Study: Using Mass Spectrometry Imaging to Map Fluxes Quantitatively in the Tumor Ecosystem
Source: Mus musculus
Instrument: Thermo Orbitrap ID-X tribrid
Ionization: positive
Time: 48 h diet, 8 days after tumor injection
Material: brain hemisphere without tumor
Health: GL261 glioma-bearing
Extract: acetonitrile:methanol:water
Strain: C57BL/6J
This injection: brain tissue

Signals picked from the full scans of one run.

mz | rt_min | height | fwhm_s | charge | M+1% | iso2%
152.057 | 4.78 | 2.7e4 | 11 | - | - | -
122.095 | 4.78 | 2.0e4 | 21 | - | - | -
103.956 | 4.78 | 1.2e4 | 17 | - | - | -
123.100 | 4.78 | 8.1e3 | 15 | - | - | -
213.073 | 4.78 | 5.3e3 | 31 | - | - | -
120.066 | 4.78 | 5.1e3 | 25 | - | - | -
451.928 | 4.78 | 4.6e3 | 17 | - | - | -
365.128 | 4.78 | 4.3e3 | 10 | - | - | -
290.269 | 4.78 | 3.1e3 | 42 | - | - | -
236.938 | 4.78 | 2.7e3 | 23 | - | - | -
123.055 | 4.81 | 5.5e4 | 8 | - | - | -
72.080 | 4.81 | 4.2e4 | 10 | - | - | -
148.097 | 4.81 | 1.7e4 | 10 | - | - | -
244.079 | 4.81 | 1.4e4 | 29 | - | - | -
145.986 | 4.81 | 1.3e4 | 29 | - | - | -
116.070 | 4.81 | 1.3e4 | 31 | - | - | -
469.938 | 4.81 | 9.0e3 | 31 | - | - | -
84.080 | 4.81 | 7.1e3 | 19 | - | - | -
93.045 | 4.81 | 6.9e3 | 8 | - | - | -
131.118 | 4.81 | 6.6e3 | 47 | - | - | -
777.562 | 4.81 | 6.4e3 | 15 | - | - | -
800.661 | 4.81 | 5.5e3 | 15 | - | - | -
391.960 | 4.81 | 5.2e3 | 23 | - | - | -
115.087 | 4.81 | 5.0e3 | 23 | - | - | -
196.097 | 4.81 | 4.6e3 | 11 | - | - | -
369.142 | 4.81 | 4.6e3 | 11 | - | - | -
152.071 | 4.81 | 4.5e3 | 15 | - | - | -
730.574 | 4.81 | 4.4e3 | 17 | - | - | -
252.106 | 4.81 | 4.1e3 | 27 | - | - | -
262.128 | 4.81 | 3.7e3 | 17 | - | - | -
178.107 | 4.81 | 3.6e3 | 10 | - | - | -
100.112 | 4.81 | 3.6e3 | 23 | - | - | -
149.023 | 4.81 | 3.4e3 | 34 | - | - | -
127.087 | 4.81 | 3.4e3 | 50 | - | - | -
182.117 | 4.81 | 3.0e3 | 12 | - | - | -
105.040 | 4.81 | 2.6e3 | 29 | - | - | -
166.072 | 4.84 | 7.6e4 | 11 | 1 | 20 | 8
102.128 | 4.84 | 6.4e4 | 40 | - | - | -
121.966 | 4.84 | 4.9e4 | 32 | - | - | -
114.091 | 4.84 | 1.6e4 | 15 | - | - | -
163.071 | 4.84 | 1.4e4 | 8 | - | - | -
169.082 | 4.84 | 1.2e4 | 15 | - | - | -
86.096 | 4.84 | 9.3e3 | 10 | - | - | -
95.060 | 4.84 | 9.3e3 | 31 | - | - | -
170.086 | 4.84 | 7.7e3 | 13 | - | - | -
243.109 | 4.84 | 7.4e3 | 15 | - | - | -
103.075 | 4.84 | 7.3e3 | 17 | - | - | -
366.133 | 4.84 | 7.2e3 | 11 | - | - | -
194.102 | 4.84 | 7.1e3 | 13 | - | - | -
126.055 | 4.84 | 6.7e3 | 31 | - | - | -
74.060 | 4.84 | 3.3e3 | 48 | - | - | -
128.082 | 4.84 | 3.2e3 | 17 | - | - | -
312.104 | 4.84 | 3.1e3 | 17 | - | - | -
168.079 | 4.87 | 5.0e4 | 11 | - | - | -
176.971 | 4.87 | 7.6e3 | 25 | - | - | -
199.180 | 4.87 | 5.9e3 | 23 | - | - | -
170.118 | 4.87 | 5.5e3 | 15 | - | - | -
90.021 | 4.87 | 5.3e3 | 32 | - | - | -
262.091 | 4.87 | 4.3e3 | 11 | - | - | -
194.117 | 4.87 | 4.1e3 | 27 | - | - | -
219.161 | 4.87 | 3.8e3 | 13 | - | - | -
140.082 | 4.87 | 3.6e3 | 15 | - | - | -
98.060 | 4.87 | 3.1e3 | 36 | - | - | -
319.113 | 4.87 | 3.1e3 | 8 | - | - | -
194.085 | 4.90 | 4.4e4 | 25 | 1 | 9 | 6
160.097 | 4.90 | 4.3e4 | 8 | 1 | 13 | -
205.146 | 4.90 | 3.7e4 | 13 | 1 | 10 | -
130.085 | 4.90 | 3.6e4 | 8 | - | - | -
84.081 | 4.90 | 3.1e4 | 10 | - | - | -
203.139 | 4.90 | 2.8e4 | 23 | - | - | -
123.964 | 4.90 | 2.5e4 | 29 | - | - | -
116.143 | 4.90 | 2.2e4 | 17 | - | - | -
138.091 | 4.90 | 1.8e4 | 17 | - | - | -
163.053 | 4.90 | 9.6e3 | 8 | - | - | -
204.142 | 4.90 | 8.9e3 | 15 | - | - | -
356.218 | 4.90 | 8.8e3 | 10 | - | - | -
370.154 | 4.90 | 7.9e3 | 13 | - | - | -
83.060 | 4.90 | 7.7e3 | 27 | - | - | -
217.155 | 4.90 | 7.3e3 | 11 | - | - | -
369.150 | 4.90 | 6.6e3 | 8 | - | - | -
138.049 | 4.90 | 5.9e3 | 13 | - | - | -
474.003 | 4.90 | 5.7e3 | 8 | - | - | -
87.044 | 4.90 | 5.2e3 | 25 | - | - | -
250.093 | 4.90 | 3.8e3 | 8 | - | - | -
192.123 | 4.90 | 3.7e3 | 11 | - | - | -
112.087 | 4.90 | 3.5e3 | 36 | - | - | -
230.113 | 4.90 | 3.4e3 | 13 | - | - | -
728.559 | 4.90 | 3.2e3 | 10 | - | - | -
154.086 | 4.90 | 3.1e3 | 44 | - | - | -
144.102 | 4.90 | 2.9e3 | 15 | - | - | -
79.041 | 4.94 | 4.3e4 | 15 | - | - | -
371.157 | 4.94 | 1.5e4 | 10 | - | - | -
123.080 | 4.94 | 6.9e3 | 25 | - | - | -
147.984 | 4.94 | 5.2e3 | 27 | - | - | -
186.076 | 4.94 | 5.1e3 | 17 | - | - | -
551.980 | 4.94 | 4.2e3 | 10 | - | - | -
276.066 | 4.94 | 4.1e3 | 17 | - | - | -
234.073 | 4.94 | 3.5e3 | 17 | - | - | -
155.081 | 4.94 | 3.2e3 | 17 | - | - | -
162.050 | 4.94 | 3.1e3 | 11 | - | - | -
228.196 | 4.94 | 2.6e3 | 11 | - | - | -
313.176 | 4.94 | 2.6e3 | 10 | - | - | -
117.073 | 4.97 | 7.4e4 | 15 | - | - | -
121.086 | 4.97 | 4.4e4 | 6 | - | - | -
70.064 | 4.97 | 2.8e4 | 6 | - | - | -
247.104 | 4.97 | 2.4e4 | 11 | - | - | -
245.126 | 4.97 | 2.2e4 | 11 | 1 | 23 | -
203.085 | 4.97 | 1.6e4 | 137 | - | - | -
240.109 | 4.97 | 1.2e4 | 11 | - | - | -
255.101 | 4.97 | 1.2e4 | 10 | - | - | -
158.154 | 4.97 | 8.8e3 | 13 | - | - | -
215.139 | 4.97 | 5.9e3 | 17 | - | - | -
552.871 | 4.97 | 5.4e3 | 8 | - | - | -
241.112 | 4.97 | 4.5e3 | 13 | - | - | -
168.069 | 4.97 | 4.1e3 | 8 | - | - | -
118.123 | 4.97 | 3.9e3 | 21 | - | - | -
145.979 | 4.97 | 3.3e3 | 19 | - | - | -
72.072 | 5.00 | 2.4e4 | 6 | - | - | -
118.076 | 5.00 | 2.3e4 | 11 | - | - | -
90.091 | 5.00 | 1.2e4 | 27 | - | - | -
115.087 | 5.00 | 3.9e3 | 21 | - | - | -
97.065 | 5.00 | 3.9e3 | 46 | - | - | -
244.122 | 5.00 | 3.7e3 | 10 | - | - | -
74.078 | 5.03 | 4.5e4 | 11 | - | - | -
786.164 | 5.03 | 3.6e4 | 13 | 1 | 32 | 17
141.999 | 5.03 | 9.3e3 | 15 | - | - | -
117.072 | 5.03 | 8.9e3 | 15 | - | - | -
145.134 | 5.03 | 8.8e3 | 13 | - | - | -
456.883 | 5.03 | 5.9e3 | 19 | - | - | -
808.146 | 5.03 | 4.1e3 | 11 | - | - | -
118.076 | 5.06 | 4.4e4 | 15 | - | - | -
71.069 | 5.06 | 4.1e4 | 8 | - | - | -
163.054 | 5.06 | 2.2e4 | 13 | - | - | -
219.019 | 5.06 | 1.5e4 | 13 | - | - | -
106.053 | 5.06 | 1.1e4 | 8 | - | - | -
117.068 | 5.06 | 1.0e4 | 10 | - | - | -
791.181 | 5.06 | 1.0e4 | 13 | - | - | -
116.065 | 5.06 | 7.0e3 | 8 | - | - | -
194.048 | 5.06 | 6.5e3 | 11 | - | - | -
123.092 | 5.06 | 4.1e3 | 11 | - | - | -
322.187 | 5.06 | 4.1e3 | 10 | - | - | -
147.113 | 5.06 | 3.9e3 | 29 | - | - | -
80.037 | 5.06 | 3.9e3 | 13 | - | - | -
382.877 | 5.06 | 3.1e3 | 19 | - | - | -
98.984 | 5.10 | 4.5e4 | 8 | - | - | -
198.089 | 5.10 | 4.1e4 | 21 | 1 | 10 | -
116.075 | 5.10 | 2.1e4 | 13 | - | - | -
116.143 | 5.10 | 2.1e4 | 13 | - | - | -
88.112 | 5.10 | 1.8e4 | 23 | - | - | -
327.158 | 5.10 | 9.9e3 | 11 | - | - | -
93.045 | 5.10 | 9.0e3 | 11 | - | - | -
221.017 | 5.10 | 6.9e3 | 11 | - | - | -
116.037 | 5.10 | 6.8e3 | 11 | - | - | -
125.107 | 5.10 | 6.8e3 | 23 | - | - | -
111.055 | 5.10 | 6.5e3 | 15 | - | - | -
231.134 | 5.10 | 6.4e3 | 10 | - | - | -
190.142 | 5.10 | 6.3e3 | 11 | - | - | -
234.108 | 5.10 | 5.4e3 | 15 | - | - | -
216.123 | 5.10 | 4.7e3 | 17 | - | - | -
123.989 | 5.10 | 3.7e3 | 10 | - | - | -
332.175 | 5.10 | 3.6e3 | 8 | - | - | -
163.075 | 5.10 | 3.0e3 | 53 | - | - | -
146.080 | 5.13 | 2.4e4 | 13 | - | - | -
275.060 | 5.13 | 2.3e4 | 11 | - | - | -
103.956 | 5.13 | 1.4e4 | 13 | - | - | -
272.050 | 5.13 | 1.3e4 | 11 | - | - | -
100.076 | 5.13 | 1.2e4 | 23 | - | - | -
534.861 | 5.13 | 4.9e3 | 25 | - | - | -
80.024 | 5.13 | 4.1e3 | 17 | - | - | -
116.063 | 5.13 | 3.9e3 | 13 | - | - | -
78.009 | 5.13 | 3.6e3 | 34 | - | - | -
152.055 | 5.16 | 7.2e4 | 6 | - | - | -
98.984 | 5.16 | 6.6e4 | 10 | - | - | -
247.058 | 5.16 | 6.2e4 | 11 | 1 | 9 | -
250.068 | 5.16 | 4.1e4 | 11 | 1 | 26 | -
73.075 | 5.16 | 2.3e4 | 17 | - | - | -
269.040 | 5.16 | 1.8e4 | 11 | - | - | -
252.074 | 5.16 | 1.6e4 | 10 | - | - | -
176.031 | 5.16 | 1.4e4 | 10 | - | - | -
253.074 | 5.16 | 8.6e3 | 10 | - | - | -
86.060 | 5.16 | 6.7e3 | 13 | - | - | -
86.096 | 5.16 | 5.9e3 | 19 | - | - | -
95.013 | 5.16 | 4.3e3 | 8 | - | - | -
117.032 | 5.16 | 3.4e3 | 52 | - | - | -
146.092 | 5.16 | 3.3e3 | 10 | - | - | -
133.059 | 5.16 | 3.1e3 | 10 | - | - | -
84.044 | 5.16 | 3.0e3 | 19 | - | - | -
80.049 | 5.19 | 3.1e4 | 19 | - | - | -
130.159 | 5.19 | 1.9e4 | 19 | - | - | -
276.139 | 5.19 | 1.7e4 | 8 | - | - | -
95.060 | 5.19 | 1.5e4 | 15 | - | - | -
153.040 | 5.19 | 1.3e4 | 8 | - | - | -
90.091 | 5.19 | 1.3e4 | 31 | - | - | -
173.021 | 5.19 | 8.3e3 | 13 | - | - | -
212.897 | 5.19 | 3.3e3 | 42 | - | - | -
97.076 | 5.19 | 3.0e3 | 15 | - | - | -
110.060 | 5.19 | 2.9e3 | 11 | - | - | -
154.063 | 5.22 | 7.2e4 | 11 | - | - | -
190.144 | 5.22 | 5.3e4 | 11 | - | - | -
306.081 | 5.22 | 4.8e4 | 13 | 1 | 16 | -
311.098 | 5.22 | 3.4e4 | 10 | - | - | -
100.076 | 5.22 | 3.4e4 | 10 | - | - | -
171.095 | 5.22 | 2.7e4 | 8 | - | - | -
288.112 | 5.22 | 2.4e4 | 11 | - | - | -
93.040 | 5.22 | 2.4e4 | 20 | - | - | -
287.109 | 5.22 | 2.3e4 | 11 | - | - | -
133.061 | 5.22 | 1.9e4 | 10 | - | - | -
292.126 | 5.22 | 1.3e4 | 10 | - | - | -
128.071 | 5.22 | 9.6e3 | 10 | - | - | -
189.123 | 5.22 | 9.4e3 | 8 | - | - | -
109.076 | 5.22 | 8.8e3 | 6 | - | - | -
103.075 | 5.22 | 6.5e3 | 13 | - | - | -
275.135 | 5.22 | 6.4e3 | 8 | - | - | -
108.068 | 5.22 | 6.1e3 | 23 | - | - | -
204.026 | 5.22 | 5.6e3 | 8 | - | - | -
236.938 | 5.22 | 5.5e3 | 8 | - | - | -
105.074 | 5.22 | 4.5e3 | 10 | - | - | -
239.149 | 5.22 | 2.8e3 | 27 | - | - | -
90.055 | 5.22 | 2.5e3 | 8 | - | - | -
212.092 | 5.25 | 7.9e4 | 21 | - | - | -
229.155 | 5.25 | 2.7e4 | 13 | - | - | -
153.058 | 5.25 | 1.9e4 | 10 | - | - | -
126.103 | 5.25 | 1.2e4 | 8 | - | - | -
121.965 | 5.25 | 1.2e4 | 19 | - | - | -
344.091 | 5.25 | 7.5e3 | 10 | - | - | -
201.016 | 5.25 | 6.5e3 | 8 | - | - | -
322.055 | 5.25 | 6.4e3 | 8 | - | - | -
125.071 | 5.25 | 5.8e3 | 10 | - | - | -
174.033 | 5.29 | 1.8e4 | 11 | - | - | -
95.060 | 5.29 | 1.6e4 | 17 | - | - | -
469.938 | 5.29 | 8.9e3 | 8 | - | - | -
135.067 | 5.29 | 5.1e3 | 11 | - | - | -
118.065 | 5.32 | 5.5e4 | 8 | - | - | -
147.044 | 5.32 | 4.7e4 | 9 | - | - | -
170.090 | 5.32 | 4.6e4 | 6 | - | - | -
103.956 | 5.32 | 2.1e4 | 19 | - | - | -
143.082 | 5.32 | 1.6e4 | 9 | - | - | -
83.060 | 5.32 | 1.1e4 | 25 | - | - | -
191.130 | 5.35 | 4.5e4 | 13 | - | - | -
189.123 | 5.35 | 4.0e4 | 11 | - | - | -
88.112 | 5.35 | 2.4e4 | 28 | - | - | -
130.159 | 5.35 | 1.9e4 | 17 | - | - | -
265.138 | 5.35 | 1.9e4 | 13 | - | - | -
84.081 | 5.35 | 1.3e4 | 24 | - | - | -
137.046 | 5.38 | 8.0e4 | 11 | - | - | -
121.966 | 5.38 | 7.4e4 | 28 | - | - | -
234.077 | 5.38 | 4.2e4 | 65 | - | - | -
116.143 | 5.38 | 2.6e4 | 17 | - | - | -
266.142 | 5.38 | 2.4e4 | 13 | - | - | -
112.050 | 5.38 | 2.4e4 | 17 | - | - | -
137.060 | 5.38 | 1.7e4 | 11 | - | - | -
158.154 | 5.38 | 1.7e4 | 29 | - | - | -
121.065 | 5.38 | 1.7e4 | 13 | - | - | -
162.732 | 5.38 | 1.3e4 | 13 | - | - | -
277.143 | 5.38 | 1.1e4 | 15 | - | - | -
106.052 | 5.38 | 1.0e4 | 26 | - | - | -
91.053 | 5.41 | 7.2e4 | 13 | - | - | -
162.105 | 5.41 | 5.6e4 | 13 | - | - | -
247.165 | 5.41 | 5.3e4 | 11 | - | - | -
162.101 | 5.41 | 5.3e4 | 9 | - | - | -
162.098 | 5.41 | 3.7e4 | 9 | - | - | -
102.090 | 5.41 | 3.5e4 | 17 | - | - | -
162.126 | 5.41 | 3.4e4 | 11 | - | - | -
85.028 | 5.41 | 3.0e4 | 11 | - | - | -
162.094 | 5.41 | 2.0e4 | 9 | - | - | -
291.155 | 5.41 | 1.9e4 | 13 | - | - | -
162.084 | 5.41 | 1.7e4 | 13 | - | - | -
86.060 | 5.41 | 1.6e4 | 20 | - | - | -
162.009 | 5.41 | 1.4e4 | 22 | - | - | -
145.134 | 5.41 | 1.4e4 | 25 | - | - | -
252.940 | 5.41 | 1.1e4 | 26 | - | - | -
351.124 | 5.44 | 7.1e4 | 11 | - | - | -
165.052 | 5.44 | 5.9e4 | 11 | - | - | -
123.964 | 5.44 | 4.2e4 | 21 | - | - | -
494.197 | 5.44 | 3.5e4 | 9 | - | - | -
248.113 | 5.44 | 2.6e4 | 13 | - | - | -
119.048 | 5.44 | 2.4e4 | 13 | - | - | -
202.180 | 5.44 | 2.4e4 | 11 | - | - | -
87.044 | 5.44 | 2.4e4 | 9 | - | - | -
95.048 | 5.44 | 1.9e4 | 15 | - | - | -
393.831 | 5.44 | 1.5e4 | 21 | - | - | -
162.087 | 5.44 | 1.3e4 | 11 | - | - | -
133.063 | 5.44 | 1.1e4 | 20 | - | - | -
89.060 | 5.44 | 1.0e4 | 35 | - | - | -
106.065 | 5.44 | 8.4e3 | 11 | - | - | -
295.113 | 5.47 | 6.5e4 | 13 | - | - | -
166.109 | 5.47 | 3.4e4 | 7 | - | - | -
274.087 | 5.47 | 2.7e4 | 7 | - | - | -
138.091 | 5.47 | 2.3e4 | 22 | - | - | -
473.176 | 5.47 | 2.3e4 | 7 | - | - | -
148.060 | 5.47 | 2.2e4 | 14 | - | - | -
303.140 | 5.47 | 2.2e4 | 9 | - | - | -
123.100 | 5.47 | 1.5e4 | 15 | - | - | -
356.131 | 5.47 | 1.5e4 | 11 | - | - | -
641.201 | 5.47 | 1.5e4 | 11 | - | - | -
164.102 | 5.47 | 1.4e4 | 9 | - | - | -
123.054 | 5.47 | 1.4e4 | 24 | - | - | -
166.051 | 5.47 | 1.3e4 | 7 | - | - | -
314.085 | 5.50 | 4.0e4 | 11 | - | - | -
321.150 | 5.50 | 2.7e4 | 13 | - | - | -
310.108 | 5.50 | 1.9e4 | 7 | - | - | -
149.026 | 5.50 | 6.9e3 | 9 | - | - | -
103.956 | 5.53 | 3.6e4 | 13 | - | - | -
285.129 | 5.53 | 3.4e4 | 13 | - | - | -
343.132 | 5.53 | 2.7e4 | 13 | - | - | -
348.070 | 5.53 | 2.4e4 | 12 | - | - | -
322.107 | 5.53 | 2.2e4 | 7 | - | - | -
146.113 | 5.53 | 1.9e4 | 7 | - | - | -
144.102 | 5.53 | 1.5e4 | 7 | - | - | -
326.120 | 5.53 | 1.4e4 | 7 | - | - | -
256.082 | 5.53 | 1.3e4 | 11 | - | - | -
233.911 | 5.53 | 1.1e4 | 16 | - | - | -
132.056 | 5.53 | 7.4e3 | 9 | - | - | -
176.089 | 5.53 | 7.2e3 | 9 | - | - | -
123.964 | 5.56 | 6.5e4 | 13 | - | - | -
361.057 | 5.56 | 4.5e4 | 9 | 1 | 14 | -
167.049 | 5.56 | 3.4e4 | 7 | - | - | -
177.039 | 5.56 | 3.3e4 | 5 | - | - | -
376.017 | 5.56 | 2.9e4 | 13 | - | - | -
148.060 | 5.56 | 2.6e4 | 24 | - | - | -
308.091 | 5.56 | 2.4e4 | 37 | - | - | -
199.021 | 5.56 | 2.4e4 | 13 | - | - | -
176.971 | 5.56 | 1.9e4 | 9 | - | - | -
105.954 | 5.56 | 1.7e4 | 13 | - | - | -
788.616 | 5.56 | 1.3e4 | 16 | - | - | -
368.082 | 5.56 | 1.3e4 | 9 | - | - | -
379.976 | 5.56 | 1.2e4 | 14 | - | - | -
122.027 | 5.56 | 1.1e4 | 9 | - | - | -
192.050 | 5.56 | 1.1e4 | 9 | - | - | -
324.846 | 5.56 | 1.1e4 | 5 | - | - | -
375.021 | 5.56 | 8.8e3 | 11 | - | - | -
141.018 | 5.56 | 6.2e3 | 7 | - | - | -
339.983 | 5.56 | 6.1e3 | 9 | - | - | -
176.092 | 5.59 | 5.6e4 | 11 | - | - | -
104.069 | 5.59 | 4.9e4 | 13 | - | - | -
190.107 | 5.59 | 3.4e4 | 45 | - | - | -
340.980 | 5.59 | 3.0e4 | 11 | - | - | -
383.039 | 5.59 | 2.7e4 | 11 | - | - | -
138.091 | 5.59 | 2.0e4 | 7 | - | - | -
276.999 | 5.59 | 1.8e4 | 7 | - | - | -
263.002 | 5.59 | 1.7e4 | 11 | - | - | -
298.040 | 5.59 | 1.6e4 | 9 | - | - | -
132.102 | 5.59 | 1.5e4 | 37 | - | - | -
100.076 | 5.59 | 1.5e4 | 9 | - | - | -
86.060 | 5.59 | 1.4e4 | 20 | - | - | -
95.060 | 5.59 | 1.3e4 | 17 | - | - | -
373.038 | 5.59 | 1.2e4 | 9 | - | - | -
461.017 | 5.59 | 9.8e3 | 7 | - | - | -
212.897 | 5.59 | 8.8e3 | 9 | - | - | -
72.081 | 5.59 | 7.8e3 | 9 | - | - | -
95.013 | 5.59 | 7.6e3 | 7 | - | - | -
83.060 | 5.59 | 7.6e3 | 13 | - | - | -
281.013 | 5.59 | 7.2e3 | 11 | - | - | -
354.976 | 5.59 | 6.3e3 | 11 | - | - | -
396.946 | 5.59 | 6.3e3 | 9 | - | - | -
145.979 | 5.59 | 6.2e3 | 11 | - | - | -
170.117 | 5.59 | 5.5e3 | 11 | - | - | -
195.088 | 5.59 | 5.3e3 | 22 | - | - | -
143.081 | 5.59 | 4.3e3 | 15 | - | - | -
764.598 | 5.59 | 3.9e3 | 11 | - | - | -
386.992 | 5.59 | 3.7e3 | 7 | - | - | -
118.086 | 5.62 | 6.4e4 | 13 | - | - | -
211.088 | 5.62 | 3.5e4 | 9 | - | - | -
217.155 | 5.62 | 2.7e4 | 13 | 1 | 18 | -
175.107 | 5.62 | 2.6e4 | 9 | 1 | 22 | -
219.995 | 5.62 | 1.2e4 | 14 | - | - | -
453.995 | 5.62 | 1.2e4 | 13 | - | - | -
302.995 | 5.62 | 1.0e4 | 11 | - | - | -
393.039 | 5.62 | 8.4e3 | 11 | - | - | -
214.995 | 5.62 | 5.9e3 | 7 | - | - | -
616.176 | 5.62 | 4.9e3 | 13 | - | - | -
179.048 | 5.62 | 4.6e3 | 13 | - | - | -
190.105 | 5.62 | 4.5e3 | 17 | - | - | -
444.405 | 5.62 | 3.0e3 | 13 | - | - | -
142.086 | 5.62 | 3.0e3 | 19 | - | - | -
180.087 | 5.65 | 5.2e4 | 9 | - | - | -
380.972 | 5.65 | 4.5e4 | 13 | 1 | 13 | -
277.089 | 5.65 | 3.9e4 | 9 | - | - | -
105.045 | 5.65 | 3.5e4 | 36 | - | - | -
102.127 | 5.65 | 3.1e4 | 16 | - | - | -
375.054 | 5.65 | 2.0e4 | 11 | - | - | -
248.152 | 5.65 | 1.7e4 | 11 | - | - | -
194.104 | 5.65 | 1.6e4 | 11 | - | - | -
193.100 | 5.65 | 1.6e4 | 9 | - | - | -
261.058 | 5.65 | 1.4e4 | 14 | - | - | -
458.950 | 5.65 | 1.4e4 | 14 | - | - | -
192.097 | 5.65 | 1.2e4 | 7 | - | - | -
118.085 | 5.65 | 1.2e4 | 13 | - | - | -
357.213 | 5.65 | 1.2e4 | 13 | - | - | -
246.145 | 5.65 | 1.1e4 | 11 | - | - | -
311.101 | 5.65 | 1.0e4 | 24 | - | - | -
291.069 | 5.65 | 9.1e3 | 9 | - | - | -
234.073 | 5.65 | 8.5e3 | 9 | - | - | -
236.938 | 5.65 | 8.0e3 | 22 | - | - | -
161.092 | 5.65 | 7.5e3 | 17 | - | - | -
358.990 | 5.65 | 7.3e3 | 7 | - | - | -
286.119 | 5.65 | 6.3e3 | 7 | - | - | -
270.109 | 5.65 | 5.5e3 | 11 | - | - | -
358.126 | 5.65 | 5.4e3 | 7 | - | - | -
125.107 | 5.65 | 4.9e3 | 13 | - | - | -
